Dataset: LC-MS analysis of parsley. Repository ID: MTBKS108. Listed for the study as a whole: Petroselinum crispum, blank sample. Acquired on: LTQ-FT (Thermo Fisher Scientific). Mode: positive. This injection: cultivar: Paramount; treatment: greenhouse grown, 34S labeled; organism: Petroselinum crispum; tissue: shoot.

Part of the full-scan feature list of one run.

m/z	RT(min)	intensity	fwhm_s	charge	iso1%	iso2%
473.1441	58.50	3.5e4	19	1	22	-
468.2378	58.50	3.0e4	13	2	54	-
420.2228	58.57	4.8e4	17	1	17	-
801.2239	58.57	2.4e4	17	1	47	12
663.3026	58.64	5.0e4	15	1	41	8
859.2657	58.79	4.3e4	18	1	47	10
422.2852	59.01	2.6e4	18	2	32	-
444.2983	59.12	2.6e4	15	2	36	-
634.2128	59.16	1.1e5	22	1	32	6
617.1862	59.19	5.2e4	22	1	30	6
453.1390	59.19	3.8e4	22	1	21	-
471.1495	59.19	2.9e4	22	-	-	-
801.2232	59.23	9.9e4	16	1	38	10
781.1973	59.23	4.8e4	15	1	37	10
952.3602	59.23	2.6e4	18	1	55	22
183.0863	59.23	2.4e4	71	-	-	-
765.2234	59.53	2.8e4	18	1	38	-
1117.2828	59.79	3.4e4	91	-	-	-
395.0971	59.83	7.9e4	27	1	19	-
1134.3083	59.83	3.6e4	94	-	-	-
436.1237	59.83	2.7e4	24	1	26	-
413.1077	59.86	3.1e4	27	1	22	-
675.3583	60.01	2.5e4	16	1	43	-
309.1332	60.05	3.4e4	25	1	14	-
703.1868	60.39	3.2e4	66	1	35	10
645.2916	60.58	8.8e4	16	1	35	6
183.0863	60.66	2.5e4	84	-	-	-
953.2350	60.70	2.4e4	42	1	53	19
867.2332	60.97	2.4e4	31	1	48	15
653.1498	61.13	2.7e4	17	1	32	-
935.3534	61.41	3.7e4	22	1	43	14
183.0861	61.80	2.4e4	34	-	-	-
828.4214	61.84	5.7e4	14	1	39	8
793.3848	61.84	3.2e4	14	1	41	11
990.0346	62.05	2.9e4	134	1	9	-
989.0349	62.22	3.2e4	132	2	134	-
989.2849	62.26	4.0e4	144	1	51	-
989.7847	62.43	3.5e4	139	-	-	-
919.5139	62.52	2.9e4	81	-	-	-
557.7673	62.56	2.6e4	13	2	46	-
